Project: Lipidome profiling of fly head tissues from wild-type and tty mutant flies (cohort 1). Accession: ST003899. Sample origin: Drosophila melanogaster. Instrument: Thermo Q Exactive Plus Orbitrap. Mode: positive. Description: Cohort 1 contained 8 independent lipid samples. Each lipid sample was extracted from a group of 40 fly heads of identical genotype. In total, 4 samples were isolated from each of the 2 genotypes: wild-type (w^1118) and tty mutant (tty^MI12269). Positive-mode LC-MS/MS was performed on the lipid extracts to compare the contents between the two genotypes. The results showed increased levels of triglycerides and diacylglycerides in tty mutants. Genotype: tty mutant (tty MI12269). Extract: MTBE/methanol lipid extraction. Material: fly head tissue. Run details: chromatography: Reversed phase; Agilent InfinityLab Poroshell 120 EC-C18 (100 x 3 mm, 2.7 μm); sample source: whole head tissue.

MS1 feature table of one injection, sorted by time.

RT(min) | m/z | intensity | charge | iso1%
10.41 | 326.305 | 2.3e5 | - | -
10.41 | 305.248 | 1.2e5 | 1 | 23
10.41 | 371.101 | 7.2e4 | 1 | 23
10.41 | 499.339 | 5.1e4 | 1 | 30
10.42 | 520.280 | 5.6e4 | - | -
10.42 | 963.641 | 4.6e4 | - | -
10.43 | 464.313 | 5.7e4 | - | -
10.44 | 494.173 | 8.6e4 | 1 | 30
10.44 | 445.120 | 5.4e4 | - | -
10.44 | 611.266 | 4.8e4 | - | -
10.44 | 526.288 | 2.5e5 | 1 | 28
10.44 | 394.345 | 7.7e4 | - | -
10.44 | 327.309 | 5.6e4 | - | -
10.46 | 505.309 | 2.5e5 | 1 | 17
10.46 | 332.280 | 7.8e4 | - | -
10.46 | 638.337 | 6.1e4 | - | -
10.46 | 347.316 | 5.8e4 | - | -
10.47 | 408.360 | 7.0e4 | - | -
10.48 | 445.331 | 5.7e4 | 1 | 33
10.50 | 451.318 | 6.3e4 | - | -
10.50 | 474.322 | 5.5e4 | - | -
10.52 | 643.293 | 5.5e4 | - | -
10.53 | 563.349 | 2.9e5 | 1 | 34
10.54 | 411.326 | 1.1e5 | 1 | 31
10.55 | 462.357 | 1.1e5 | 1 | 35
10.56 | 354.270 | 1.8e5 | - | -
10.56 | 427.321 | 1.7e5 | - | -
10.56 | 411.304 | 1.4e5 | 1 | 28
10.56 | 323.196 | 1.2e5 | 1 | 20
10.56 | 708.415 | 7.8e4 | 1 | 40
10.57 | 722.431 | 8.2e4 | - | -
10.57 | 374.307 | 5.4e4 | - | -
10.57 | 317.188 | 1.2e5 | - | -
10.57 | 666.369 | 5.0e4 | - | -
10.57 | 320.259 | 4.6e4 | - | -
10.58 | 304.261 | 2.7e5 | 1 | 23
10.58 | 314.277 | 1.4e5 | - | -
10.58 | 349.314 | 8.0e4 | - | -
10.58 | 369.240 | 7.2e4 | - | -
10.58 | 628.195 | 6.0e4 | 1 | 51
10.59 | 348.275 | 1.3e5 | 1 | 20
10.59 | 467.313 | 1.0e5 | 1 | 38
10.60 | 508.340 | 1.2e5 | 1 | 33
10.61 | 348.311 | 4.1e5 | - | -
10.61 | 329.190 | 8.7e4 | - | -
10.62 | 343.169 | 4.9e5 | 1 | 26
10.62 | 353.151 | 5.4e4 | - | -
10.63 | 361.180 | 4.8e5 | 1 | 27
10.63 | 395.331 | 3.3e5 | 1 | 33
10.63 | 377.320 | 1.3e5 | 1 | 37
10.63 | 383.162 | 1.1e5 | 1 | 30
10.63 | 309.164 | 1.1e5 | - | -
10.63 | 367.336 | 1.0e5 | - | -
10.63 | 399.136 | 9.4e4 | 1 | 31
10.63 | 436.342 | 6.5e4 | 1 | 30
10.63 | 313.159 | 6.0e4 | - | -
10.63 | 443.316 | 2.3e5 | 1 | 31
10.63 | 349.237 | 2.2e5 | 1 | 24
10.67 | 314.305 | 8.7e4 | - | -
10.69 | 404.159 | 6.9e4 | 1 | 28
10.70 | 303.290 | 1.8e5 | 1 | 23
10.70 | 339.290 | 2.7e5 | 1 | 23
10.73 | 309.279 | 1.0e5 | - | -
10.73 | 320.316 | 8.7e4 | - | -
10.74 | 456.405 | 5.0e5 | - | -
10.76 | 517.473 | 4.3e5 | - | -
10.76 | 358.332 | 6.0e4 | - | -
10.76 | 407.350 | 4.9e4 | - | -
10.76 | 379.282 | 4.3e5 | - | -
10.76 | 364.344 | 2.5e5 | 1 | 22
10.76 | 457.408 | 1.5e5 | 1 | 17
10.77 | 386.326 | 2.3e5 | 1 | 23
10.77 | 379.336 | 2.0e5 | 1 | 34
10.78 | 374.327 | 3.3e5 | 1 | 25
10.80 | 381.370 | 2.1e5 | 1 | 26
10.80 | 518.477 | 1.6e5 | 1 | 18
10.80 | 380.285 | 1.0e5 | - | -
10.80 | 342.300 | 5.5e4 | - | -
10.81 | 326.305 | 1.6e5 | 1 | 24
10.81 | 385.368 | 8.7e4 | - | -
10.81 | 367.357 | 8.0e4 | - | -
10.81 | 346.332 | 6.2e4 | - | -
10.82 | 402.358 | 4.9e4 | - | -
10.83 | 425.305 | 7.0e4 | 1 | 40
10.83 | 368.425 | 5.8e4 | - | -
10.86 | 512.309 | 1.8e5 | 1 | 23
10.86 | 387.304 | 1.6e5 | 1 | 24
10.86 | 381.352 | 9.7e4 | - | -
10.86 | 337.271 | 6.6e4 | 1 | 22
10.86 | 464.126 | 4.8e4 | - | -
10.87 | 346.295 | 5.4e4 | - | -
10.87 | 571.429 | 5.0e4 | 2 | 62
10.88 | 539.349 | 3.5e5 | 1 | 33
10.88 | 367.282 | 5.8e4 | - | -
10.89 | 308.295 | 6.1e4 | - | -
10.89 | 418.372 | 1.1e5 | - | -
10.89 | 345.300 | 7.8e4 | - | -
10.89 | 499.356 | 4.7e4 | - | -
10.90 | 475.438 | 1.6e5 | 1 | 11
10.90 | 369.319 | 5.1e4 | - | -
10.93 | 417.369 | 4.7e5 | - | -
10.93 | 793.628 | 3.6e5 | 1 | 47
10.93 | 445.400 | 2.1e5 | 1 | 28
10.93 | 368.316 | 1.8e5 | - | -
10.93 | 406.293 | 7.3e4 | 1 | 36
10.93 | 378.358 | 7.3e4 | - | -
10.93 | 768.524 | 6.6e4 | 1 | 49
10.94 | 323.295 | 1.5e5 | 1 | 27
10.94 | 426.281 | 5.2e4 | 1 | 32
10.95 | 361.331 | 8.6e4 | 1 | 24
10.96 | 425.286 | 1.6e5 | - | -
10.96 | 327.326 | 8.9e4 | - | -
10.97 | 355.284 | 7.4e4 | - | -
10.97 | 480.426 | 4.9e4 | - | -
10.99 | 386.399 | 4.9e4 | - | -
11.00 | 533.504 | 1.6e5 | - | -
11.04 | 325.211 | 4.4e5 | - | -
11.04 | 395.388 | 6.3e4 | 1 | 33
11.04 | 525.372 | 5.3e4 | - | -
11.05 | 413.320 | 1.8e5 | - | -
11.05 | 319.203 | 1.6e5 | 1 | 22
11.05 | 337.167 | 9.2e4 | 1 | 20
11.05 | 605.452 | 7.7e4 | 1 | 39
11.05 | 534.508 | 6.1e4 | - | -
11.05 | 410.189 | 4.9e4 | - | -
11.06 | 565.365 | 3.4e5 | - | -
11.06 | 725.414 | 6.2e4 | 1 | 24
11.08 | 638.309 | 2.3e5 | 1 | 21
11.08 | 328.321 | 2.2e5 | 1 | 24
11.08 | 360.311 | 2.0e5 | 1 | 24
11.08 | 566.368 | 1.1e5 | 1 | 19
11.08 | 330.112 | 9.2e4 | 1 | 27
11.08 | 326.215 | 8.9e4 | - | -
11.08 | 512.395 | 5.2e4 | - | -
11.08 | 379.216 | 5.1e4 | - | -
11.08 | 414.323 | 4.6e4 | - | -
11.09 | 305.245 | 8.9e4 | - | -
11.09 | 572.352 | 6.4e4 | - | -
11.10 | 464.295 | 2.0e5 | 1 | 38
11.10 | 441.219 | 1.1e5 | - | -
11.10 | 436.263 | 7.7e4 | - | -
11.10 | 363.253 | 4.9e4 | - | -
11.11 | 300.290 | 1.3e5 | - | -
11.11 | 506.342 | 7.1e4 | 1 | 42
11.12 | 421.244 | 8.4e4 | - | -
11.13 | 301.293 | 6.6e4 | - | -
11.13 | 332.352 | 5.4e4 | - | -
11.14 | 337.307 | 9.1e4 | - | -
11.15 | 353.266 | 2.6e5 | 1 | 24
11.15 | 459.416 | 4.7e5 | - | -
11.15 | 568.192 | 7.6e4 | 1 | 48
11.15 | 317.305 | 6.4e4 | - | -
11.16 | 773.652 | 7.5e4 | 1 | 27
11.16 | 470.421 | 5.9e4 | - | -
11.17 | 362.303 | 1.4e5 | - | -
11.18 | 350.305 | 1.4e5 | 1 | 27
11.18 | 393.315 | 9.8e4 | 1 | 34
11.19 | 460.419 | 1.5e5 | 1 | 14
11.20 | 793.628 | 2.6e5 | 1 | 51
11.21 | 360.347 | 1.8e5 | 1 | 21
11.21 | 436.400 | 1.1e5 | 1 | 30
11.21 | 340.321 | 8.7e4 | - | -
11.21 | 539.295 | 6.0e4 | 1 | 44
11.23 | 341.269 | 5.1e4 | - | -
11.27 | 351.323 | 3.8e5 | 1 | 24
11.28 | 510.356 | 1.4e5 | 1 | 31
11.28 | 347.371 | 7.2e4 | - | -
11.29 | 317.284 | 6.5e4 | - | -
11.31 | 476.423 | 7.3e4 | 1 | 33
11.32 | 923.323 | 3.0e5 | 1 | 60
11.32 | 335.314 | 2.4e5 | 1 | 16
11.32 | 435.379 | 1.1e5 | - | -
11.32 | 423.344 | 7.1e4 | - | -
11.32 | 992.328 | 6.1e4 | 1 | 77
11.32 | 391.324 | 5.5e4 | - | -
11.33 | 346.368 | 2.8e5 | - | -
11.33 | 436.373 | 1.3e5 | - | -
11.33 | 379.368 | 8.5e4 | - | -
11.33 | 500.386 | 6.5e4 | 1 | 43
11.33 | 486.370 | 5.7e4 | - | -
11.33 | 582.413 | 4.7e4 | - | -
11.34 | 383.352 | 1.9e5 | - | -
11.34 | 444.380 | 1.4e5 | - | -
11.34 | 434.376 | 4.3e5 | - | -
11.34 | 958.457 | 2.5e5 | 1 | 61
11.34 | 374.326 | 1.2e5 | - | -
11.34 | 622.444 | 1.0e5 | 1 | 43
11.34 | 906.406 | 5.5e4 | - | -
11.34 | 408.351 | 4.8e4 | - | -
11.35 | 317.320 | 4.3e5 | - | -
11.35 | 916.410 | 2.5e5 | 1 | 62
11.35 | 907.851 | 2.5e5 | - | -
11.35 | 392.318 | 1.9e5 | - | -
11.35 | 688.499 | 1.6e5 | 1 | 52
11.35 | 943.421 | 1.1e5 | 1 | 40
11.35 | 944.444 | 7.7e4 | - | -
11.35 | 693.455 | 6.6e4 | 1 | 38
11.35 | 418.389 | 6.0e4 | - | -
11.36 | 371.307 | 3.6e5 | 1 | 29
11.36 | 420.360 | 6.9e4 | 1 | 31
